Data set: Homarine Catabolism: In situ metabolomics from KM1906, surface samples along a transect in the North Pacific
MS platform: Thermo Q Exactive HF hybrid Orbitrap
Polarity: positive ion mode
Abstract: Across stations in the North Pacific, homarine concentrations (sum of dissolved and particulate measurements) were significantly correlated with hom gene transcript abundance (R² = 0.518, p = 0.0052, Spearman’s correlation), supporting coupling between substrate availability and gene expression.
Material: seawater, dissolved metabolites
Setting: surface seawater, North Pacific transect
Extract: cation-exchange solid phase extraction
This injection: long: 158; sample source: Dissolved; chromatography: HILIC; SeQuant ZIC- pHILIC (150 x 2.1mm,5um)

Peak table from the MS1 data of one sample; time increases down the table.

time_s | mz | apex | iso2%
980 | 135.067 | 1.5e4 | -
981 | 230.175 | 1.8e4 | -
983 | 209.154 | 1.6e4 | -
983 | 604.821 | 1.6e4 | -
983 | 206.140 | 1.6e4 | -
984 | 420.332 | 1.8e4 | -
984 | 252.144 | 1.6e4 | -
985 | 517.904 | 1.9e4 | -
985 | 317.943 | 1.8e4 | -
986 | 162.907 | 2.5e4 | -
986 | 404.859 | 1.7e4 | -
986 | 443.898 | 1.6e4 | -
986 | 153.127 | 1.5e4 | -
987 | 320.969 | 2.1e4 | -
989 | 124.041 | 1.7e4 | -
989 | 289.248 | 1.5e4 | -
990 | 441.904 | 1.5e4 | -
992 | 184.889 | 2.1e4 | -
992 | 595.882 | 1.6e4 | -
992 | 294.973 | 1.5e4 | -
994 | 77.039 | 3.1e4 | -
994 | 421.873 | 1.7e4 | -
994 | 503.864 | 1.7e4 | -
996 | 60.058 | 2.6e4 | -
996 | 416.862 | 1.8e4 | -
998 | 227.463 | 1.5e4 | -
999 | 244.933 | 4.6e4 | -
999 | 124.041 | 1.6e4 | -
999 | 241.003 | 1.6e4 | -
1000 | 577.871 | 2.0e4 | -
1000 | 229.199 | 1.7e4 | -
1002 | 197.154 | 1.6e4 | -
1002 | 581.842 | 1.5e4 | -
1005 | 335.978 | 1.6e4 | -
1005 | 343.919 | 1.5e4 | -
1006 | 106.972 | 1.5e4 | -
1010 | 674.856 | 1.5e4 | -
1011 | 136.076 | 1.7e4 | -
1012 | 101.079 | 1.8e4 | -
1013 | 227.464 | 1.5e4 | -
1014 | 323.910 | 2.2e4 | -
1016 | 381.880 | 2.1e4 | -
1018 | 458.913 | 1.5e4 | -
1021 | 105.070 | 1.5e4 | -
1022 | 473.897 | 3.1e4 | -
1022 | 130.065 | 1.5e4 | -
1022 | 379.902 | 1.4e4 | -
1025 | 148.112 | 1.6e4 | -
1025 | 581.842 | 1.5e4 | -
1029 | 242.955 | 1.8e4 | -
1029 | 111.039 | 1.5e4 | -
1029 | 77.039 | 3.0e4 | -
1029 | 157.122 | 1.6e4 | -
1033 | 150.091 | 1.5e4 | -
1034 | 129.957 | 1.8e4 | -
1034 | 484.871 | 1.6e4 | -
1035 | 395.920 | 5.2e4 | -
1039 | 399.891 | 6.5e4 | -
1039 | 404.859 | 1.6e4 | -
1040 | 502.881 | 2.2e4 | -
1040 | 215.164 | 1.8e4 | -
1040 | 180.102 | 1.7e4 | -
1041 | 375.938 | 1.9e4 | -
1041 | 380.895 | 1.8e4 | -
1042 | 547.916 | 1.6e4 | -
1043 | 479.863 | 2.7e4 | -
1044 | 416.862 | 1.5e4 | -
1045 | 318.939 | 5.2e4 | -
1045 | 482.837 | 2.1e4 | -
1045 | 104.107 | 1.5e4 | -
1046 | 78.956 | 3.0e4 | -
1046 | 356.880 | 2.6e4 | -
1046 | 151.097 | 1.8e4 | -
1046 | 443.898 | 1.6e4 | -
1046 | 423.869 | 1.5e4 | -
1046 | 460.854 | 1.5e4 | -
1047 | 276.921 | 1.7e4 | -
1047 | 599.853 | 1.5e4 | -
1048 | 93.070 | 1.8e4 | -
1050 | 136.950 | 3.3e4 | -
1050 | 506.853 | 2.1e4 | -
1050 | 212.165 | 1.8e4 | -
1050 | 186.953 | 1.8e4 | -
1050 | 218.984 | 1.6e4 | -
1050 | 242.907 | 1.6e4 | -
1050 | 214.984 | 1.5e4 | -
1050 | 297.960 | 1.5e4 | -
1051 | 203.956 | 5.4e4 | -
1051 | 344.892 | 2.8e4 | -
1052 | 268.893 | 2.7e4 | -
1052 | 186.944 | 2.5e4 | -
1052 | 335.978 | 1.5e4 | -
1053 | 220.925 | 5.1e4 | -
1053 | 216.159 | 1.8e4 | -
1053 | 315.920 | 1.6e4 | -
1053 | 142.948 | 6.6e4 | -
1053 | 127.112 | 1.9e4 | -
1053 | 217.950 | 1.6e4 | -
1053 | 135.067 | 1.5e4 | -
1054 | 144.927 | 7.1e4 | -
1054 | 168.946 | 6.8e4 | -
1054 | 164.930 | 4.6e4 | -
1054 | 120.972 | 2.9e4 | -
1054 | 452.881 | 2.1e4 | -
1054 | 274.910 | 1.7e4 | -
1054 | 421.873 | 1.6e4 | -
1056 | 202.922 | 8.0e4 | -
1057 | 234.918 | 5.8e4 | -
1057 | 275.928 | 1.8e4 | -
1057 | 208.934 | 1.5e4 | -
1058 | 240.918 | 3.1e4 | -
1058 | 77.039 | 3.0e4 | -
1058 | 84.058 | 1.6e4 | -
1059 | 300.885 | 3.8e4 | -
1060 | 121.101 | 1.5e4 | -
1061 | 176.962 | 1.6e4 | -
1064 | 122.060 | 2.1e4 | -
1064 | 662.769 | 2.0e4 | -
1066 | 381.854 | 1.8e4 | -
1066 | 157.122 | 1.6e4 | -
1066 | 140.143 | 1.5e4 | -
1067 | 362.847 | 7.3e4 | -
1067 | 403.874 | 1.8e4 | -
1067 | 185.154 | 1.7e4 | -
1067 | 138.091 | 1.5e4 | -
1068 | 363.844 | 2.9e4 | -
1068 | 520.355 | 2.7e4 | -
1068 | 302.990 | 2.0e4 | -
1068 | 544.799 | 2.0e4 | -
1068 | 367.094 | 2.0e4 | -
1068 | 462.147 | 1.7e4 | -
1068 | 490.893 | 1.5e4 | -
1068 | 320.929 | 1.5e4 | -
1069 | 357.892 | 2.6e4 | -
1069 | 517.862 | 2.2e4 | -
1070 | 502.787 | 8.4e4 | -
1070 | 278.862 | 6.7e4 | -
1070 | 781.694 | 5.2e4 | -
1070 | 344.929 | 2.9e4 | -
1070 | 258.930 | 2.6e4 | -
1070 | 531.885 | 2.5e4 | -
1070 | 352.937 | 2.2e4 | -
1070 | 557.761 | 2.0e4 | -
1070 | 337.890 | 1.7e4 | -
1070 | 208.127 | 1.7e4 | -
1071 | 298.959 | 4.9e4 | -
1071 | 547.845 | 4.6e4 | -
1071 | 341.862 | 4.4e4 | -
1071 | 597.791 | 4.3e4 | -
1071 | 788.811 | 3.8e4 | -
1071 | 602.747 | 3.5e4 | -
1071 | 581.761 | 2.9e4 | -
1071 | 303.903 | 1.9e4 | -
1071 | 808.632 | 1.8e4 | -
1071 | 195.088 | 1.7e4 | -
1071 | 255.116 | 1.5e4 | -
1071 | 156.102 | 1.5e4 | -
1071 | 754.757 | 6.6e4 | -
1071 | 568.734 | 6.0e4 | -
1071 | 798.721 | 5.6e4 | -
1071 | 793.766 | 5.4e4 | -
1071 | 771.783 | 5.1e4 | -
1071 | 803.676 | 3.7e4 | -
1071 | 562.809 | 2.4e4 | -
1071 | 191.128 | 1.8e4 | -
1071 | 276.964 | 1.8e4 | -
1071 | 174.113 | 1.6e4 | -
1071 | 619.772 | 1.5e4 | -
1072 | 285.964 | 6.8e4 | -
1072 | 382.888 | 5.6e4 | -
1072 | 319.880 | 4.6e4 | -
1072 | 516.863 | 3.6e4 | -
1072 | 592.836 | 3.5e4 | -
1072 | 535.780 | 3.1e4 | -
1072 | 521.819 | 2.8e4 | -
1072 | 576.805 | 2.5e4 | -
1072 | 759.713 | 2.5e4 | -
1072 | 366.911 | 2.5e4 | -
1072 | 423.915 | 2.5e4 | -
1072 | 562.719 | 2.3e4 | -
1072 | 590.715 | 2.2e4 | -
1072 | 786.650 | 2.0e4 | -
1072 | 579.780 | 2.0e4 | -
1072 | 574.825 | 2.0e4 | -
1072 | 495.848 | 1.9e4 | -
1072 | 108.045 | 1.5e4 | -
1072 | 764.670 | 1.5e4 | -
1073 | 542.890 | 4.5e4 | -
1073 | 77.039 | 3.7e4 | -
1073 | 624.728 | 2.6e4 | -
1073 | 539.843 | 2.4e4 | -
1073 | 603.743 | 2.4e4 | -
1073 | 286.874 | 2.1e4 | -
1073 | 111.117 | 2.1e4 | -
1073 | 227.462 | 1.9e4 | -
1073 | 439.884 | 1.8e4 | -
1074 | 347.878 | 7.3e4 | -
1074 | 569.827 | 3.7e4 | -
1074 | 400.900 | 1.8e4 | -
1075 | 425.856 | 2.0e4 | -
